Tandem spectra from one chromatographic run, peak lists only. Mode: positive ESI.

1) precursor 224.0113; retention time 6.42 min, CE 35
{"peakList": [[150.0441, 3], [152.0867, 5], [153.0420, 6], [178.0443, 6], [182.9330, 100], [205.0729, 15], [205.9764, 13], [207.0452, 24], [208.1223, 14]]}

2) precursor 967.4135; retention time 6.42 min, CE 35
{"peakList": [[843.0583, 82], [914.7988, 100], [920.6166, 36], [953.6719, 68]]}

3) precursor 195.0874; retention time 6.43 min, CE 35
{"peakList": [[138.0889, 100], [149.0085, 4], [151.0963, 5], [153.9797, 7], [163.0015, 3], [177.0554, 17]]}

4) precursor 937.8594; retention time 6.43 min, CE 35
{"peakList": [[417.1000, 65], [435.4524, 25], [792.3090, 44], [891.9944, 100], [905.1661, 62], [920.5706, 12]]}

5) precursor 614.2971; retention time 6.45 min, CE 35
{"peakList": [[457.6592, 33], [534.2247, 30], [538.0645, 14], [567.9590, 35], [572.6884, 24], [580.1174, 19], [590.4430, 62], [595.7841, 100], [606.3101, 8]]}

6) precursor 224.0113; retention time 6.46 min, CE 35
{"peakList": [[151.8649, 4], [165.0647, 5], [182.8757, 100], [195.2104, 5], [196.1677, 5], [200.8253, 8], [205.1197, 16], [205.9970, 7], [207.0559, 24], [207.9547, 18], [209.1135, 5]]}

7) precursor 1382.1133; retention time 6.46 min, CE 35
{"peakList": [[1336.0787, 100]]}

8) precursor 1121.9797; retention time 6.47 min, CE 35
{"peakList": [[442.9276, 3], [566.2146, 6], [646.1646, 3], [666.0245, 3], [678.0554, 9], [758.3141, 5], [766.5221, 5], [778.1653, 22], [779.2802, 3], [790.3110, 9], [878.1740, 14], [879.2252, 6], [890.1996, 24], [990.1672, 100], [991.3511, 17], [1096.3650, 4], [1113.6659, 4]]}

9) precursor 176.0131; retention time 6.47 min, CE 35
{"peakList": [[119.1274, 4], [129.9268, 22], [133.8537, 3], [134.9541, 42], [147.0763, 9], [147.9651, 32], [153.0047, 8], [158.0390, 100], [158.8844, 6], [159.8132, 3], [163.7967, 4], [166.8030, 4]]}

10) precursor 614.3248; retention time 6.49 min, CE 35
{"peakList": [[359.2826, 37], [373.9649, 32], [398.0739, 22], [500.3965, 10], [512.0255, 21], [519.5243, 35], [521.4535, 16], [534.9681, 47], [550.3347, 12], [556.7220, 16], [568.0966, 32], [570.7399, 29], [573.0894, 16], [585.8760, 29], [588.1396, 7], [590.8581, 38], [595.9613, 100], [600.0498, 17], [605.4605, 96]]}

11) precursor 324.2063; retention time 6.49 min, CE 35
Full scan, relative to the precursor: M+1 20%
{"peakList": [[212.1353, 4], [268.1591, 59], [269.1911, 100], [297.2035, 4], [306.9835, 3]]}

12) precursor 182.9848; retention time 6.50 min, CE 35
{"peakList": [[141.8793, 100], [147.0267, 4], [165.0509, 6]]}

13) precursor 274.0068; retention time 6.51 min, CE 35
{"peakList": [[104.9333, 8], [147.0710, 16], [148.0718, 11], [172.2180, 17], [186.0700, 12], [199.1343, 8], [201.0634, 6], [202.0403, 13], [203.0753, 8], [213.9977, 22], [219.1170, 6], [227.1929, 15], [229.2920, 7], [230.1287, 9], [231.1425, 30], [232.2736, 33], [233.0478, 100], [245.2238, 11], [246.1203, 18], [255.2812, 81], [256.1227, 57], [270.9734, 14]]}

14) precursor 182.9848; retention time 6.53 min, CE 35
{"peakList": [[141.9705, 100], [164.9913, 6]]}

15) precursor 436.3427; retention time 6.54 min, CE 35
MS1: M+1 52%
{"peakList": [[390.9785, 100], [392.0174, 4], [426.6825, 4]]}

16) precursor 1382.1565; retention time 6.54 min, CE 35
{"peakList": [[1256.0238, 100]]}

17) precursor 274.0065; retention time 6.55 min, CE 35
{"peakList": [[105.9959, 5], [119.0813, 3], [149.0829, 9], [160.0258, 10], [205.2305, 4], [209.9749, 5], [214.1620, 9], [215.1218, 4], [217.2129, 5], [225.2327, 7], [225.9451, 5], [228.2093, 10], [229.9760, 6], [231.1230, 9], [232.9160, 100], [245.1896, 10], [250.8411, 5], [252.9277, 4], [254.9841, 53], [256.0644, 57], [256.9727, 11], [264.1689, 4]]}

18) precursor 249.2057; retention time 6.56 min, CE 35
{"peakList": [[100.9984, 5], [114.9141, 30], [117.0216, 12], [172.9449, 100], [175.0367, 12], [193.0946, 4], [203.1424, 7], [207.1302, 4], [207.9257, 7], [231.0661, 21]]}

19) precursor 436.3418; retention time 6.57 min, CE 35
{"peakList": [[148.8541, 4], [349.9805, 4], [391.0711, 100], [394.7834, 7], [418.1395, 5]]}

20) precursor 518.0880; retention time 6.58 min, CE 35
{"peakList": [[192.9933, 13], [313.2637, 45], [365.1431, 12], [378.8398, 23], [390.1302, 30], [415.2928, 20], [419.0259, 28], [434.1981, 8], [471.6629, 20], [473.1484, 70], [474.5450, 12], [476.9141, 100], [490.1416, 43], [493.4061, 41], [500.1143, 54], [500.8657, 52], [504.1299, 15], [510.8962, 58]]}

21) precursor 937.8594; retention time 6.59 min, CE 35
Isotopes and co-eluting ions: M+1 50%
{"peakList": [[416.9938, 13], [804.4102, 26], [823.5266, 100], [845.0912, 45], [876.8911, 57], [893.9696, 15], [912.6909, 47], [918.9697, 73]]}

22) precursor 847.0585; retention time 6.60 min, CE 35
{"peakList": [[803.5728, 11], [810.7658, 100], [826.9619, 27], [829.3088, 82], [838.3892, 24]]}

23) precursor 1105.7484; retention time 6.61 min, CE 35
{"peakList": [[1050.4473, 17], [1090.2886, 20], [1092.7931, 33], [1096.6173, 100]]}

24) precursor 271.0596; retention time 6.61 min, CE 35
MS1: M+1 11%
{"peakList": [[138.0536, 13], [144.1610, 9], [147.0387, 33], [152.9596, 32], [153.9973, 16], [171.9188, 7], [203.9234, 27], [215.8995, 9], [224.2398, 7], [225.9263, 43], [226.7522, 9], [227.9212, 15], [230.2130, 42], [230.9103, 100], [233.9645, 7], [242.0105, 8], [242.9864, 10], [243.9602, 25], [248.7659, 8], [253.2614, 12], [254.1457, 57], [255.2783, 11]]}

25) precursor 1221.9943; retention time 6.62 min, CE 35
{"peakList": [[745.9953, 3], [766.3021, 6], [778.1034, 19], [866.3547, 5], [878.1483, 12], [879.1284, 5], [890.2399, 12], [978.2021, 29], [979.1327, 6], [990.1118, 43], [991.0342, 15], [1090.1320, 100], [1091.3151, 13]]}

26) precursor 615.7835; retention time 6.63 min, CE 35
{"peakList": [[338.0856, 14], [367.3460, 29], [503.2619, 15], [513.8591, 13], [533.1478, 36], [537.0170, 11], [568.7345, 6], [571.7181, 17], [573.9153, 45], [575.2847, 35], [584.6200, 23], [588.6734, 13], [595.3933, 22], [597.2319, 43], [598.0030, 100], [606.6253, 45]]}

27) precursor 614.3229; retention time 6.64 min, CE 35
{"peakList": [[243.0349, 49], [455.2642, 46], [474.1249, 78], [477.3398, 27], [493.2931, 72], [499.3727, 54], [541.9009, 29], [545.9318, 26], [551.0060, 68], [563.9937, 98], [567.8127, 52], [569.7671, 21], [572.2780, 37], [573.0631, 85], [578.3118, 100], [583.2327, 92], [593.6300, 61], [595.2116, 53], [597.2826, 48], [605.1199, 18]]}

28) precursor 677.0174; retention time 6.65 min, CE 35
{"peakList": [[517.8375, 36], [598.3425, 26], [630.0518, 24], [635.8117, 48], [655.3679, 83], [662.3221, 100]]}

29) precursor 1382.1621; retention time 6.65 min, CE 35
{"peakList": [[1249.3475, 100]]}

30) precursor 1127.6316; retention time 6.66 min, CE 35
{"peakList": [[884.8357, 43], [1119.4309, 100]]}

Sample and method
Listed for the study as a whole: Petroselinum crispum, blank sample
MS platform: LTQ-FT (Thermo Fisher Scientific)
Sample: organism: Petroselinum crispum; cultivar: Paramount; treatment: cultivation shelf grown; tissue: shoot
Study: LC-MS analysis of parsley
